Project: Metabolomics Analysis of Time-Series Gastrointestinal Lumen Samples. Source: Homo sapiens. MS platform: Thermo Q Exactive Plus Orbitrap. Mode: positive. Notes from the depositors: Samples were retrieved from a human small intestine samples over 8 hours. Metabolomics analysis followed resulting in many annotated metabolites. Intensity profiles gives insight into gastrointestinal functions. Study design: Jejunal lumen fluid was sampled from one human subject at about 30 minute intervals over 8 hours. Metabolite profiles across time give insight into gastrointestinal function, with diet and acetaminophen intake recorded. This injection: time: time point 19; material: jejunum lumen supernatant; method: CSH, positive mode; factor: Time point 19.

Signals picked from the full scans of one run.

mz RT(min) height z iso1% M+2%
360.3253 8.48 1.2e5 - - -
140.1269 8.48 1.1e5 - - -
291.2441 8.49 1.2e5 - - -
712.8378 8.49 8.7e4 - - -
258.1508 8.50 2.4e5 - - -
214.9525 8.51 1.2e5 - - -
196.2199 8.51 1.0e5 - - -
198.2360 8.51 8.5e4 - - -
885.7183 8.52 1.5e5 1 71 -
310.2389 8.52 1.1e5 - - -
198.1775 8.53 2.7e5 - - -
744.8543 8.53 1.4e5 - - -
397.3805 8.53 1.1e5 - - -
140.9976 8.53 1.1e5 - - -
157.0841 8.53 1.0e5 - - -
142.0044 8.56 3.9e5 - - -
343.3333 8.56 2.4e5 - - -
416.3751 8.56 1.1e5 - - -
252.2331 8.56 1.0e5 - - -
140.9976 8.56 9.0e4 - - -
196.1599 8.57 1.8e5 - - -
213.2284 8.58 1.8e5 - - -
214.9578 8.58 1.6e5 - - -
980.2824 8.59 1.9e5 1 83 -
196.1192 8.59 1.1e5 - - -
157.9910 8.59 9.0e4 - - -
198.1348 8.59 8.2e4 - - -
198.9576 8.59 1.4e5 - - -
200.9530 8.59 1.2e5 - - -
233.1221 8.59 9.5e4 - - -
422.3280 8.60 1.2e5 - - -
140.9976 8.60 9.4e4 - - -
159.0272 8.61 1.7e5 - - -
982.2809 8.61 1.4e5 - - -
490.8716 8.61 1.1e5 - - -
239.1495 8.61 9.0e4 - - -
983.2812 8.62 1.5e5 - - -
198.1776 8.63 3.3e5 1 24 -
196.1622 8.63 1.5e5 - - -
734.8263 8.63 1.0e5 - - -
196.2222 8.64 1.0e5 - - -
140.9978 8.64 9.7e4 - - -
213.1919 8.64 8.2e4 - - -
200.1928 8.65 1.8e5 - - -
449.1555 8.65 1.2e5 - - -
183.1946 8.65 9.4e4 - - -
215.1509 8.65 9.2e4 - - -
196.1809 8.65 1.7e5 - - -
158.0354 8.65 1.2e5 - - -
432.2407 8.65 9.7e4 - - -
217.0989 8.65 9.7e4 - - -
177.0221 8.65 9.0e4 - - -
216.0817 8.66 1.4e5 - - -
198.1967 8.66 1.3e5 - - -
359.3284 8.66 1.2e5 - - -
854.8301 8.66 9.7e4 - - -
626.3518 8.69 1.7e5 - - -
214.1163 8.70 1.5e5 - - -
172.1339 8.70 1.1e5 - - -
302.1416 8.70 1.1e5 - - -
336.2314 8.70 9.9e4 - - -
124.0875 8.71 9.7e4 - - -
268.2281 8.72 9.9e4 - - -
196.1212 8.72 1.1e5 - - -
278.2492 8.72 9.5e4 - - -
232.1150 8.73 1.1e5 - - -
196.1666 8.74 4.3e5 - - -
140.9974 8.74 9.7e4 - - -
356.3173 8.75 8.9e4 - - -
159.0273 8.75 1.7e5 - - -
167.0346 8.75 8.7e4 - - -
339.3465 8.76 1.2e5 - - -
338.2679 8.76 9.5e4 - - -
210.0593 8.77 1.2e5 - - -
546.8336 8.77 1.1e5 - - -
158.0635 8.77 9.6e4 - - -
321.2607 8.78 1.2e5 - - -
379.9180 8.78 8.9e4 - - -
214.0639 8.79 1.6e5 - - -
155.1549 8.79 9.8e4 - - -
228.1971 8.80 1.2e5 - - -
624.8501 8.80 1.1e5 - - -
214.1130 8.81 1.9e5 - - -
197.1682 8.81 1.2e5 - - -
180.1027 8.81 1.1e5 - - -
776.8142 8.81 9.3e4 - - -
284.9114 8.81 1.5e5 - - -
157.9923 8.81 8.7e4 - - -
140.9979 8.82 1.1e5 - - -
214.0644 8.83 1.5e5 - - -
214.1208 8.83 1.3e5 - - -
337.2557 8.83 9.0e4 - - -
196.2226 8.83 9.0e4 - - -
450.3432 8.84 8.7e4 - - -
436.3289 8.85 1.7e5 - - -
214.0680 8.85 1.4e5 - - -
602.8624 8.85 1.3e5 - - -
319.2454 8.85 1.1e5 - - -
196.1600 8.85 1.6e5 - - -
158.0199 8.85 1.3e5 - - -
196.1195 8.85 1.2e5 - - -
186.1863 8.85 9.2e4 - - -
218.1525 8.86 1.1e5 - - -
350.2318 8.86 8.9e4 - - -
214.9577 8.87 1.6e5 - - -
213.1919 8.87 1.1e5 - - -
310.2388 8.87 1.1e5 - - -
217.0989 8.87 8.7e4 - - -
238.0686 8.88 1.1e5 - - -
164.1370 8.89 1.2e5 - - -
532.8602 8.90 8.4e4 - - -
220.0519 8.91 1.6e5 - - -
260.1524 8.91 1.2e5 - - -
920.3144 8.92 1.3e5 - - -
921.3157 8.93 1.3e5 1 80 -
158.0354 8.93 1.2e5 - - -
196.2203 8.93 1.0e5 - - -
197.1681 8.93 9.2e4 - - -
214.0680 8.94 2.1e5 - - -
214.1163 8.94 2.0e5 - - -
304.2623 8.94 1.6e5 - - -
626.3506 8.95 1.5e5 - - -
233.1229 8.95 9.4e4 - - -
214.0640 8.96 1.9e5 - - -
196.1828 8.96 1.7e5 - - -
412.8548 8.96 1.2e5 - - -
239.1496 8.96 1.1e5 - - -
170.0277 8.96 8.6e4 - - -
178.1346 8.97 1.5e5 - - -
243.9426 8.97 1.4e5 - - -
125.9867 8.97 1.2e5 - - -
718.8545 8.97 1.1e5 - - -
199.1813 8.97 9.7e4 - - -
558.8602 8.97 9.2e4 - - -
158.0641 8.97 9.8e4 - - -
158.0198 8.98 1.1e5 - - -
140.9978 8.98 9.6e4 - - -
200.9530 8.99 8.8e4 - - -
130.1617 9.00 1.8e5 - - -
196.1623 9.01 1.5e5 - - -
592.8337 9.01 9.8e4 - - -
332.2213 9.01 9.1e4 - - -
142.0044 9.02 4.2e5 - - -
180.1603 9.02 1.3e5 - - -
416.3753 9.02 1.2e5 - - -
257.1693 9.02 1.1e5 - - -
1054.3005 9.03 1.8e5 1 97 87
385.3806 9.03 1.3e5 - - -
218.1524 9.03 1.3e5 - - -
312.2548 9.03 8.9e4 - - -
198.1365 9.03 8.5e4 - - -
450.3428 9.03 8.4e4 - - -
533.5285 9.04 2.1e5 1 55 -
490.8717 9.04 1.5e5 - - -
187.0624 9.04 3.9e5 - - -
214.1096 9.04 2.6e5 - - -
159.0273 9.04 1.4e5 - - -
214.1164 9.05 1.4e5 - - -
140.0688 9.05 1.1e5 - - -
913.7495 9.05 9.6e4 - - -
196.1809 9.06 1.7e5 - - -
178.1235 9.06 1.3e5 - - -
215.1058 9.06 1.2e5 - - -
199.1837 9.06 8.1e4 - - -
546.8333 9.07 1.2e5 - - -
158.0354 9.08 1.2e5 - - -
346.8823 9.09 1.2e5 - - -
342.8703 9.09 1.0e5 - - -
431.9191 9.09 9.8e4 - - -
196.1568 9.09 8.5e4 - - -
480.8426 9.10 1.1e5 - - -
223.2178 9.10 1.1e5 - - -
310.2388 9.10 9.7e4 - - -
532.8602 9.10 9.6e4 - - -
214.0678 9.10 1.8e5 - - -
213.2286 9.10 1.6e5 - - -
197.1682 9.11 9.7e4 - - -
214.1442 9.12 4.3e5 - - -
199.1818 9.12 8.7e4 - - -
626.3512 9.13 1.8e5 - - -
228.1972 9.13 9.4e4 - - -
243.9427 9.13 1.3e5 - - -
160.0317 9.13 9.9e4 - - -
431.2399 9.14 1.1e5 - - -
198.2361 9.14 8.9e4 - - -
172.1339 9.15 9.5e4 - - -
381.2996 9.16 1.2e5 - - -
614.8218 9.17 8.2e4 - - -
802.8145 9.17 8.1e4 - - -
125.9868 9.17 1.3e5 - - -
181.1706 9.17 1.1e5 - - -
702.8660 9.18 1.5e5 - - -
447.9060 9.18 1.1e5 - - -
158.0201 9.19 1.2e5 - - -
158.0636 9.19 1.0e5 - - -
198.2370 9.19 1.0e5 - - -
337.2557 9.19 9.6e4 - - -
489.8947 9.19 9.0e4 - - -
239.1496 9.20 9.5e4 - - -
344.8677 9.20 8.5e4 - - -
214.0601 9.21 1.5e5 - - -
214.1163 9.21 1.3e5 - - -
156.1391 9.22 1.1e5 - - -
534.4539 9.23 1.2e5 - - -
786.8422 9.23 1.2e5 - - -
400.9051 9.23 9.7e4 - - -
214.0643 9.23 1.4e5 - - -
196.2219 9.23 9.2e4 - - -
132.1389 9.24 1.0e5 - - -
297.2632 9.25 1.6e5 - - -
159.0272 9.25 1.6e5 - - -
188.1289 9.25 1.1e5 - - -
170.1182 9.25 1.0e5 - - -
214.1130 9.26 1.6e5 - - -
232.1150 9.26 8.9e4 - - -
170.1547 9.28 9.2e4 - - -
844.8003 9.28 8.4e4 - - -
712.8377 9.28 8.4e4 - - -
214.0679 9.29 2.0e5 - - -
199.1837 9.29 1.1e5 - - -
196.1215 9.29 9.4e4 - - -
198.1968 9.29 1.5e5 - - -
624.8507 9.29 9.6e4 - - -
304.2624 9.31 1.9e5 - - -
196.1824 9.31 1.6e5 - - -
422.3281 9.32 1.2e5 - - -
332.2212 9.32 9.5e4 - - -
592.8337 9.32 9.3e4 - - -
372.0483 9.32 9.2e4 - - -
198.1816 9.32 3.7e5 - - -
214.9578 9.32 1.9e5 - - -
213.2285 9.32 1.9e5 - - -
140.9979 9.32 1.3e5 - - -
708.8269 9.32 9.5e4 - - -
198.1365 9.32 8.7e4 - - -
558.8598 9.33 9.0e4 - - -
210.0592 9.34 1.4e5 - - -
281.2682 9.34 1.3e5 - - -
600.8470 9.34 1.1e5 - - -
994.3341 9.35 1.5e5 1 61 -
214.0612 9.35 1.2e5 - - -
138.1283 9.36 1.5e5 - - -
130.1539 9.36 8.2e4 - - -
805.5523 9.37 1.3e5 - - -
196.1809 9.38 1.7e5 - - -
352.2474 9.38 1.5e5 - - -
214.1129 9.39 1.6e5 - - -
164.1370 9.39 1.1e5 - - -
350.2317 9.39 9.1e4 - - -
155.1549 9.39 8.6e4 - - -
196.2195 9.39 1.2e5 - - -
213.2328 9.39 1.0e5 - - -
708.8273 9.41 1.1e5 - - -
360.3250 9.41 1.0e5 - - -
214.1096 9.42 3.2e5 - - -
449.1556 9.42 1.2e5 - - -
214.0679 9.42 2.2e5 - - -
196.1809 9.42 1.6e5 - - -
180.1026 9.42 1.6e5 - - -
196.1201 9.42 1.1e5 - - -
1129.3205 9.43 1.1e5 1 95 43
462.8752 9.43 9.9e4 - - -
199.1837 9.43 8.4e4 - - -
398.8992 9.45 1.4e5 - - -
227.2073 9.45 1.4e5 - - -
214.1236 9.45 1.0e5 - - -
214.0713 9.46 3.3e5 - - -
854.8300 9.46 1.1e5 - - -
228.2336 9.46 9.9e4 - - -
215.0359 9.47 9.0e4 - - -
160.0150 9.48 1.3e5 - - -
213.1918 9.48 1.2e5 - - -
241.2231 9.48 1.0e5 - - -
217.0990 9.48 8.5e4 - - -
682.8086 9.48 8.2e4 - - -
422.3282 9.48 1.5e5 - - -
469.3308 9.48 1.5e5 1 27 -
321.2609 9.48 1.2e5 - - -
401.3754 9.48 1.0e5 - - -
216.0817 9.49 1.5e5 - - -
152.1441 9.49 9.5e4 - - -
354.8960 9.50 1.6e5 - - -
196.1622 9.50 1.4e5 - - -
138.0920 9.50 1.0e5 - - -
478.8454 9.51 1.5e5 - - -
546.8334 9.53 1.3e5 - - -
198.1967 9.53 1.3e5 - - -
532.8599 9.53 9.4e4 - - -
284.2788 9.53 9.0e4 - - -
149.0603 9.53 8.9e4 - - -
196.1666 9.54 3.8e5 - - -
153.1392 9.54 2.7e5 - - -
196.2223 9.54 1.0e5 - - -
239.1495 9.54 8.8e4 - - -
140.9978 9.54 8.6e4 - - -
140.9979 9.57 1.3e5 - - -
142.1596 9.57 1.3e5 - - -
379.9179 9.57 1.0e5 - - -
161.0075 9.58 1.1e5 - - -
779.6912 9.58 9.5e4 - - -
558.8604 9.59 8.7e4 - - -
841.8053 9.60 4.6e5 1 58 -
855.8211 9.60 3.1e5 1 70 -
1166.9609 9.60 2.6e5 1 51 -
775.6747 9.60 2.4e5 - - -
770.7195 9.60 1.5e5 - - -
644.8511 9.60 9.1e4 - - -
196.2205 9.61 1.0e5 - - -
214.0713 9.61 3.6e5 - - -
198.1965 9.61 1.3e5 - - -
142.0044 9.62 4.1e5 - - -
215.1057 9.62 1.3e5 - - -
761.6453 9.63 9.6e4 - - -
199.1820 9.63 9.0e4 - - -
158.0633 9.63 9.0e4 - - -
350.2317 9.64 9.0e4 - - -
490.8714 9.67 1.2e5 - - -
198.1970 9.67 1.6e5 - - -
142.0043 9.69 4.0e5 - - -
436.3287 9.69 2.0e5 - - -
196.1807 9.70 1.6e5 - - -
360.3249 9.70 9.4e4 - - -
214.1062 9.70 5.0e5 - - -
214.1166 9.70 1.5e5 - - -
128.9540 9.70 1.5e5 - - -
760.8246 9.70 1.3e5 - - -
177.0221 9.70 9.9e4 - - -
634.8212 9.70 9.4e4 - - -
278.2492 9.70 9.3e4 - - -
154.1595 9.71 8.9e4 - - -
150.0273 9.73 2.4e5 - - -
237.0766 9.73 1.9e5 - - -
196.2194 9.73 9.0e4 - - -
534.4537 9.73 8.8e4 - - -
196.1601 9.74 1.6e5 - - -
214.1246 9.74 9.7e4 - - -
180.1026 9.75 1.4e5 - - -
187.0583 9.76 2.9e5 - - -
350.2553 9.76 1.5e5 - - -
745.6493 9.76 1.3e5 - - -
239.1496 9.76 9.1e4 - - -
214.1095 9.77 3.6e5 - - -
196.1807 9.77 1.7e5 - - -
215.1058 9.77 1.2e5 - - -
214.0380 9.78 1.9e5 - - -
708.8259 9.78 8.5e4 - - -
369.3519 9.79 9.9e4 - - -
1204.3385 9.79 1.4e5 - - -
214.1130 9.80 2.6e5 - - -
431.2396 9.81 1.1e5 - - -
140.0688 9.81 1.0e5 - - -
234.1160 9.81 8.9e4 - - -
710.5363 9.81 8.5e4 - - -
196.1599 9.82 1.5e5 - - -
196.1623 9.82 1.2e5 - - -
140.9978 9.83 1.3e5 - - -
626.3509 9.83 1.5e5 - - -
338.2680 9.83 9.5e4 - - -
196.1808 9.84 1.7e5 - - -
366.3744 9.85 1.3e5 - - -
257.1693 9.85 8.6e4 - - -
614.8214 9.86 8.8e4 - - -
196.1192 9.86 1.1e5 - - -
776.8141 9.86 1.0e5 - - -
177.0221 9.86 9.8e4 - - -
158.0217 9.86 8.2e4 - - -
332.2209 9.87 9.5e4 - - -
180.1027 9.88 1.5e5 - - -
196.2222 9.88 9.8e4 - - -
198.1785 9.89 2.2e5 - - -
196.1598 9.89 1.6e5 - - -
158.0200 9.89 1.4e5 - - -
130.1537 9.89 1.1e5 - - -
449.1554 9.89 1.0e5 - - -
901.7288 9.89 9.8e4 - - -
215.1513 9.89 9.4e4 - - -
213.2327 9.89 9.4e4 - - -
142.0044 9.89 4.3e5 - - -
666.8381 9.89 1.4e5 - - -
214.9536 9.89 1.0e5 - - -
838.8403 9.89 8.1e4 - - -
304.2623 9.90 1.9e5 - - -
854.8305 9.90 1.0e5 - - -
152.9477 9.90 9.1e4 - - -
644.8505 9.91 9.5e4 - - -
214.0611 9.92 1.3e5 - - -
414.8699 9.92 1.1e5 - - -
532.8599 9.92 9.9e4 - - -
223.2175 9.92 9.8e4 - - -
214.9575 9.92 1.6e5 - - -
469.3307 9.93 1.7e5 - - -
197.1682 9.93 1.1e5 - - -
142.0012 9.93 8.2e4 - - -
415.2741 9.94 4.8e5 - - -
321.2606 9.94 1.6e5 - - -
198.1968 9.94 1.5e5 - - -
302.1417 9.94 1.5e5 - - -
378.2992 9.94 1.4e5 - - -
319.2451 9.94 1.3e5 - - -
198.9575 9.94 9.7e4 - - -
